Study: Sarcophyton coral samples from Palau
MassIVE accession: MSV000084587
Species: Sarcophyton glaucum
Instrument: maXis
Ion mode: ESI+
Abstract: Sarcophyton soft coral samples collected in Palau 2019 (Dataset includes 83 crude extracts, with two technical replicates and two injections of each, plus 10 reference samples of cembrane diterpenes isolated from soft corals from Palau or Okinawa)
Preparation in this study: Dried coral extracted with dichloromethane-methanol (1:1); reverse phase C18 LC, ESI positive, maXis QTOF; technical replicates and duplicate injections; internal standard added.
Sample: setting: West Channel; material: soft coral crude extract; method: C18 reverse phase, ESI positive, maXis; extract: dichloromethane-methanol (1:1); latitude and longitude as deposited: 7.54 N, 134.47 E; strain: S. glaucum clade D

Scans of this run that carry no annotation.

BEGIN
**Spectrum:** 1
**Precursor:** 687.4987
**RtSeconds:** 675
M/Z        Height
---------------------
687.496    100
685.570    3
685.526    2
685.438    69
685.369    2
684.653    1
684.581    1
626.543    1
562.520    1
406.163    1
369.351    1
357.190    1
355.180    1
337.152    1
295.138    1
280.111    12
279.107    90
237.091    1
211.073    1
191.046    1
178.979    1
138.037    1
64.941     1
END

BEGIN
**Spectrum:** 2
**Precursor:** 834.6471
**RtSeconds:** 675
M/Z        Height
---------------------
834.648    100
832.720    4
832.615    3
832.123    2
831.627    8
831.115    6
830.609    4
789.492    1
708.619    1
704.607    1
563.467    1
557.251    2
542.721    1
503.416    1
401.294    1
401.227    1
365.251    1
355.173    1
351.111    1
226.936    2
224.186    4
210.171    3
204.124    1
179.081    1
END

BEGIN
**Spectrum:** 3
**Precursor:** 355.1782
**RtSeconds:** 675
M/Z        Height
---------------------
355.178    100
353.182    11
353.148    17
310.333    6
223.076    6
181.064    5
171.104    5
106.978    5
END

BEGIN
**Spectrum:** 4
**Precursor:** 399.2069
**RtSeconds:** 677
M/Z        Height
---------------------
399.205    100
397.286    5
397.193    11
341.198    6
339.183    8
272.278    4
179.040    4
END

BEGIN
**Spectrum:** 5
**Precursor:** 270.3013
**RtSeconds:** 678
M/Z        Height
---------------------
270.300    100
268.248    3
227.242    3
226.233    8
187.202    6
186.201    38
102.095    4
85.066     2
END

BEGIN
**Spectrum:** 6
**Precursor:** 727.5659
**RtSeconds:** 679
M/Z        Height
---------------------
727.566    100
725.658    3
725.584    5
725.539    2
724.661    2
724.566    4
723.575    2
713.544    2
687.434    4
686.445    22
685.438    46
603.458    2
590.549    3
589.537    8
588.528    14
563.460    2
383.359    5
381.332    2
349.187    5
320.178    17
319.177    74
255.197    2
226.939    2
179.123    2
165.065    2
149.106    3
135.093    2
111.086    2
END

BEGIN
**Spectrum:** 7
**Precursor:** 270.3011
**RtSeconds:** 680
M/Z        Height
---------------------
270.301    100
227.240    3
226.237    9
188.218    2
186.200    36
185.188    2
184.183    5
102.096    3
100.078    2
83.051     2
END

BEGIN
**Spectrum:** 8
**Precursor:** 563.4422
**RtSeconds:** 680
M/Z        Height
---------------------
563.443    100
561.518    10
561.364    6
561.118    2
560.519    37
560.379    1
310.301    2
309.210    5
308.202    2
307.190    9
287.227    1
285.210    3
282.263    4
267.269    1
265.257    2
264.255    10
223.077    2
194.068    1
175.125    2
160.998    2
158.944    3
149.111    2
123.019    1
END

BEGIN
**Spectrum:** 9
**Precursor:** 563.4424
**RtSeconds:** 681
M/Z        Height
---------------------
563.443    100
561.521    16
561.357    10
561.288    2
560.520    73
560.388    7
363.171    2
310.307    3
309.208    11
308.194    3
307.193    16
291.214    3
285.213    3
283.264    2
282.266    6
251.149    3
249.093    4
175.119    3
135.090    5
105.039    3
END

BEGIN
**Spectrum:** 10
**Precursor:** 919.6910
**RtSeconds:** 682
M/Z        Height
---------------------
919.690    100
917.590    48
916.696    4
903.539    6
900.572    5
899.559    7
830.571    8
645.214    6
644.239    5
643.233    22
642.219    4
641.289    4
640.285    25
639.284    35
627.221    15
626.229    18
625.221    42
623.258    5
622.276    12
621.267    26
607.244    5
589.244    7
583.208    4
579.260    5
561.255    5
553.272    7
552.269    32
551.264    55
END

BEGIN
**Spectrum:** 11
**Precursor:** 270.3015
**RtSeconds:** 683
M/Z        Height
---------------------
270.300    100
268.249    4
254.238    2
227.233    2
226.237    15
187.205    6
186.200    25
184.182    4
156.154    2
148.060    2
114.098    2
END

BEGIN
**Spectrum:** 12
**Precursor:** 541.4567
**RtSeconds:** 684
M/Z        Height
---------------------
541.455    100
539.477    2
539.286    3
539.248    2
538.579    2
499.277    2
485.333    2
471.324    2
308.105    1
300.318    4
295.136    2
285.213    1
284.279    2
283.267    5
282.261    2
281.275    2
265.257    2
237.095    2
237.053    2
235.116    2
209.057    2
158.938    1
121.075    1
END

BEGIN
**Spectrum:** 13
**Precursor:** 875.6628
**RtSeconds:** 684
M/Z        Height
---------------------
875.664    100
874.105    1
873.735    1
873.694    1
873.587    13
873.121    3
872.586    24
871.581    8
812.475    1
811.749    1
811.468    3
746.649    1
746.611    1
596.285    1
595.279    3
594.278    15
593.270    18
592.264    6
535.261    2
534.256    7
533.254    8
389.186    1
357.160    1
224.185    1
132.075    1
128.116    1
END

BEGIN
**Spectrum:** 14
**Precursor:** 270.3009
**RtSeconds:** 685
M/Z        Height
---------------------
270.301    100
268.252    2
254.229    3
230.122    4
227.240    4
226.237    18
187.204    4
186.201    34
184.186    5
121.077    2
114.098    2
102.097    3
83.052     3
END

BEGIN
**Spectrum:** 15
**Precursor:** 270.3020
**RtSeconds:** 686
M/Z        Height
---------------------
270.301    100
268.247    4
254.229    3
227.231    2
226.235    7
187.207    2
186.202    27
142.131    2
119.059    2
112.052    2
102.099    4
83.052     3
END

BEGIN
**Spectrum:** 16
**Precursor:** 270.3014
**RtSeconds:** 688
M/Z        Height
---------------------
270.301    100
268.248    2
230.120    3
227.238    3
226.236    13
187.203    5
186.201    37
184.182    3
135.053    2
128.115    3
114.101    3
102.097    6
83.053     2
END

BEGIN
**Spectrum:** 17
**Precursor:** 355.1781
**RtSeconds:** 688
M/Z        Height
---------------------
355.178    100
353.144    8
297.141    5
230.121    5
END

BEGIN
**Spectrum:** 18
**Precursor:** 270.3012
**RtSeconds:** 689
M/Z        Height
---------------------
270.301    100
254.233    4
230.123    3
227.240    4
226.234    15
187.206    4
186.201    23
184.183    3
111.086    3
102.097    7
END

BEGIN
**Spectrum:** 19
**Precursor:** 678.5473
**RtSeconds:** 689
M/Z        Height
---------------------
678.546    100
676.592    2
676.538    3
675.593    2
675.515    4
675.462    2
663.527    2
616.557    2
615.552    12
614.544    21
542.455    2
541.463    5
424.306    3
423.306    13
422.300    52
360.311    3
359.304    5
358.299    20
357.198    1
356.376    1
331.249    4
274.202    2
193.061    2
165.068    2
136.050    2
115.939    2
95.055     2
84.994     2
END

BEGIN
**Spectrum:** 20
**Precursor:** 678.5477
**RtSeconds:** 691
M/Z        Height
---------------------
678.547    100
676.523    3
676.440    1
675.673    2
675.594    2
675.520    6
616.547    2
615.548    7
614.549    27
545.451    1
541.454    1
447.318    1
424.300    2
423.302    17
422.301    48
420.302    1
419.266    1
360.314    4
359.300    4
358.299    15
356.387    1
332.258    2
331.257    3
165.065    3
150.064    1
147.090    1
123.017    1
90.945     1
END

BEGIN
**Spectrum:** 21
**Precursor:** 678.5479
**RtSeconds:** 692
M/Z        Height
---------------------
678.549    100
676.546    5
675.520    9
675.419    2
615.553    8
614.548    26
424.306    3
423.304    20
422.301    55
420.279    2
419.320    2
384.209    2
376.319    2
361.266    2
360.314    3
359.303    5
358.300    21
331.255    2
323.125    2
267.108    2
263.183    2
233.180    2
206.132    2
178.097    1
165.070    3
161.107    2
136.048    2
84.994     4
END

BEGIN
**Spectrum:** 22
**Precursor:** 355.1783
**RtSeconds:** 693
M/Z        Height
---------------------
355.178    100
353.196    6
353.156    13
209.058    5
184.958    5
END

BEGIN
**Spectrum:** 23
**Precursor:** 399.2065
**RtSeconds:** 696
M/Z        Height
---------------------
399.206    100
397.179    8
END

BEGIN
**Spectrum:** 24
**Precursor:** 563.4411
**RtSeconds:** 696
M/Z        Height
---------------------
563.443    100
561.513    19
561.352    9
561.119    3
560.518    39
560.375    5
560.128    4
328.340    3
310.293    4
309.312    3
307.189    11
304.288    3
304.250    6
282.269    6
277.092    4
267.258    3
235.114    3
226.941    4
225.148    4
163.086    3
159.091    4
158.940    4
151.083    4
149.074    3
97.070     3
90.944     3
END

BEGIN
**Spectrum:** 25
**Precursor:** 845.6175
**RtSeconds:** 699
M/Z        Height
---------------------
845.616    100
843.654    14
842.655    14
842.535    1
787.604    2
786.597    3
785.600    8
741.607    2
734.493    2
733.489    4
730.534    2
674.466    1
673.467    4
561.339    1
513.420    1
355.180    1
298.086    2
297.085    4
291.141    1
280.082    1
279.074    7
251.076    1
235.081    4
224.182    2
190.072    1
128.112    1
123.091    1
90.943     1
END

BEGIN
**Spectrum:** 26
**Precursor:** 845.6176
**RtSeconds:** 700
M/Z        Height
---------------------
845.617    100
843.965    1
843.661    12
842.654    16
787.603    2
786.600    6
785.597    8
773.609    1
742.603    1
741.608    2
735.507    1
734.491    2
733.486    5
731.521    1
674.474    2
673.465    4
561.345    2
355.185    2
339.190    2
298.087    2
297.085    10
280.076    2
279.074    12
235.078    3
233.065    1
224.181    2
207.082    2
128.113    1
END

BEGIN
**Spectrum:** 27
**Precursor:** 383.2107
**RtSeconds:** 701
M/Z        Height
---------------------
383.211    100
381.327    5
381.191    7
341.209    7
338.153    5
325.199    10
325.118    5
323.190    14
293.157    7
237.092    8
223.071    11
176.095    5
163.051    6
123.013    6
121.033    8
END

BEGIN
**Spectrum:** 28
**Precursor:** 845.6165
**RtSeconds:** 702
M/Z        Height
---------------------
845.618    100
843.654    13
842.656    9
787.614    2
786.596    4
785.588    6
774.588    1
741.595    2
736.494    1
734.497    1
733.489    3
730.522    2
674.480    2
673.463    5
387.207    1
355.174    1
305.159    1
297.086    9
280.080    1
279.071    9
261.058    2
251.079    3
235.079    2
233.061    2
207.083    1
189.071    1
158.940    2
128.114    1
END

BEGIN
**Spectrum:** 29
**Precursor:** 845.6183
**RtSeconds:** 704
M/Z        Height
---------------------
845.618    100
843.645    6
843.534    1
842.662    9
827.618    1
787.639    1
786.596    3
785.589    8
781.549    1
734.491    2
733.486    3
719.616    1
718.624    2
673.476    2
650.585    1
561.339    1
355.178    3
317.163    2
298.085    1
297.083    9
280.073    1
279.074    13
261.061    2
235.086    2
224.180    1
217.068    2
205.064    1
203.128    1
END

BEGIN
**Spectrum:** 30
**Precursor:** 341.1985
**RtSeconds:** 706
M/Z        Height
---------------------
341.199    100
339.183    26
297.318    7
269.119    4
END

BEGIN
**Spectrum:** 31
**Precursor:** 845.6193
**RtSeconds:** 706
M/Z        Height
---------------------
845.618    100
843.658    5
842.664    3
841.658    1
787.596    1
786.606    3
785.602    10
775.597    1
733.511    2
710.567    2
709.559    6
673.470    2
434.286    1
355.178    5
298.087    3
297.085    12
280.077    3
279.072    10
261.062    2
254.190    1
251.075    2
235.086    3
224.183    2
217.069    1
207.082    2
205.066    1
163.051    2
128.117    2
END

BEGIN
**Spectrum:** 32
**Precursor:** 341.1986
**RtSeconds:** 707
M/Z        Height
---------------------
341.198    100
339.183    38
273.098    6
237.099    5
209.059    10
175.091    6
END

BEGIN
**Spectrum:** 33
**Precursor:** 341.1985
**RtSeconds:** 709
M/Z        Height
---------------------
341.200    100
339.184    25
205.029    7
193.063    6
145.079    5
END

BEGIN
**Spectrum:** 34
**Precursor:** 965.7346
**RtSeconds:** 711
M/Z        Height
---------------------
965.734    100
961.790    1
310.271    1
309.268    1
END

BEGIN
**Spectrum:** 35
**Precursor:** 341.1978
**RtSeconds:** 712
M/Z        Height
---------------------
341.199    100
339.183    23
200.183    5
149.070    6
121.076    8
END

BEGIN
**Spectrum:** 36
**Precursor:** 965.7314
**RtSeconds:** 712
M/Z        Height
---------------------
965.733    100
894.567    1
689.232    1
310.268    2
309.265    2
226.928    1
END

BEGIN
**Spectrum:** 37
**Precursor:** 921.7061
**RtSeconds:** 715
M/Z        Height
---------------------
921.706    100
919.594    2
918.585    7
917.582    2
899.570    1
886.570    2
647.267    1
646.275    2
645.260    4
641.291    1
640.287    5
639.287    4
625.226    2
623.281    1
622.277    2
621.273    3
613.237    2
608.269    1
607.253    1
589.222    1
581.257    1
580.265    2
579.272    1
565.249    1
538.223    1
537.225    2
310.265    2
309.267    2
END

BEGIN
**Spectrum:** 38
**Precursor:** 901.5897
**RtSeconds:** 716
M/Z        Height
---------------------
901.590    42
899.707    4
899.174    2
898.701    2
897.662    2
872.577    3
871.563    3
870.564    11
869.563    17
625.287    5
624.288    18
623.283    57
622.277    18
605.278    2
593.261    9
592.264    43
591.260    100
575.272    2
564.265    7
563.260    17
560.236    3
559.236    13
545.251    3
542.235    2
532.248    4
531.238    13
515.241    4
503.243    3
END

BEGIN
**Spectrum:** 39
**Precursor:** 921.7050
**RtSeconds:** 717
M/Z        Height
---------------------
921.708    100
919.595    3
918.755    1
918.589    6
917.585    2
887.573    1
886.557    4
646.286    2
645.268    7
643.238    2
641.293    1
640.286    3
639.277    5
627.220    2
625.224    5
622.274    1
621.281    1
613.237    3
608.257    2
607.253    1
580.257    2
579.255    2
566.250    1
565.239    2
553.282    1
538.238    1
537.222    3
311.276    1
END

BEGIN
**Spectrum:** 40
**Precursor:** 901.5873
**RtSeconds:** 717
M/Z        Height
---------------------
901.588    35
899.672    2
898.737    1
898.669    2
897.751    1
872.556    1
871.561    5
870.567    10
869.566    14
625.295    3
624.286    12
623.287    44
622.281    7
593.266    6
592.261    37
591.260    100
590.244    3
576.270    2
564.265    5
563.262    14
560.234    4
559.234    5
558.224    2
532.241    4
531.237    8
531.153    1
515.251    3
503.236    2
END

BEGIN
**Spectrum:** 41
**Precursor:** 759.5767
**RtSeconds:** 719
M/Z        Height
---------------------
759.578    100
757.641    3
757.575    6
757.384    1
756.598    1
739.568    1
701.589    1
649.456    1
648.450    6
647.450    10
536.320    1
535.326    2
409.374    2
383.351    1
377.297    1
375.190    1
350.191    1
349.191    2
347.240    1
311.262    1
255.196    2
241.185    1
229.175    1
215.162    1
189.143    1
149.108    1
135.088    1
97.070     2
END

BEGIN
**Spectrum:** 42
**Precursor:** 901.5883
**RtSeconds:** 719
M/Z        Height
---------------------
901.589    46
899.721    3
899.676    2
898.759    1
897.685    2
871.565    4
870.560    10
869.561    17
625.288    2
624.290    19
623.286    49
623.182    2
622.282    11
594.283    1
593.266    15
592.262    43
591.705    1
591.259    100
590.257    2
575.261    2
564.270    9
563.264    19
560.230    4
559.230    11
532.241    6
531.238    11
516.240    2
209.060    1
END

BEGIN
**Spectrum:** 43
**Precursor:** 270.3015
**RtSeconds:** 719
M/Z        Height
---------------------
270.301    100
268.250    4
254.233    5
230.128    2
227.238    5
226.236    26
187.203    4
186.200    36
184.184    2
142.133    2
95.052     2
69.034     3
END

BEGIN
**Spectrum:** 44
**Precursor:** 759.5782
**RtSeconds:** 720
M/Z        Height
---------------------
759.578    100
757.580    6
756.588    1
649.458    2
648.450    5
647.449    14
536.325    1
535.318    5
423.191    1
409.374    1
383.357    1
350.196    1
349.262    1
349.188    4
311.258    1
255.195    1
229.176    1
201.142    1
184.053    1
149.108    1
147.093    1
121.071    1
97.068     2
95.054     1
83.053     1
END

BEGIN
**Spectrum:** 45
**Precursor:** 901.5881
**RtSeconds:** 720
M/Z        Height
---------------------
901.586    40
899.768    1
899.683    3
898.688    3
871.565    2
870.566    9
869.562    20
625.287    3
624.292    19
623.285    43
622.283    13
593.264    9
592.261    28
591.259    100
590.254    2
575.258    2
565.263    2
564.268    7
563.261    9
563.211    2
561.229    1
560.237    4
559.234    11
532.241    3
531.236    10
515.241    3
503.246    1
487.246    2
END

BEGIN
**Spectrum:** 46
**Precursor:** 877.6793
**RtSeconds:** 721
M/Z        Height
---------------------
877.678    100
875.777    1
875.652    1
875.583    1
874.706    1
874.607    1
873.696    1
813.482    1
811.473    2
596.260    1
595.272    1
594.276    1
285.094    1
224.186    1
197.094    1
END

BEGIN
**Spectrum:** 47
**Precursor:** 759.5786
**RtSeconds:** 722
M/Z        Height
---------------------
759.578    100
757.578    12
757.493    1
756.598    1
649.460    2
648.453    6
647.451    14
537.330    1
536.319    1
535.325    6
517.313    1
423.355    1
423.194    1
419.246    1
409.376    1
391.271    1
350.197    2
349.189    7
311.261    1
309.157    1
255.194    1
209.062    1
159.092    1
149.108    1
129.978    1
101.042    1
97.069     1
83.051     1
END

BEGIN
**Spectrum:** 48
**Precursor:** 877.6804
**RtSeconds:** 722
M/Z        Height
---------------------
877.680    100
875.682    1
874.566    1
873.724    1
812.464    1
811.469    1
796.528    1
596.254    1
311.186    1
310.273    1
309.268    1
233.171    1
224.183    1
END

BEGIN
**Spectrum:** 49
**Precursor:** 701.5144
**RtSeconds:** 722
M/Z        Height
---------------------
701.513    100
699.539    2
383.361    1
359.281    2
321.157    1
317.163    2
295.128    1
294.126    18
293.123    97
255.195    1
226.934    2
97.071     1
END

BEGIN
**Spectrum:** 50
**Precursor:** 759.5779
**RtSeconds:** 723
M/Z        Height
---------------------
759.578    100
757.580    19
756.596    2
648.453    4
647.448    11
535.323    5
447.271    1
428.370    1
410.379    1
409.375    3
405.180    1
383.362    1
377.224    1
350.193    3
349.188    13
311.263    1
297.245    1
293.194    1
255.193    1
203.159    2
196.074    1
175.124    1
159.093    1
149.107    1
147.091    1
101.040    1
97.069     1
83.053     1
END

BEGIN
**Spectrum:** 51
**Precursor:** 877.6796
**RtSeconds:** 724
M/Z        Height
---------------------
877.679    100
875.690    1
874.760    2
874.648    1
831.535    1
812.463    1
811.465    4
796.515    1
746.637    1
745.577    1
309.266    1
237.090    1
117.061    1
END
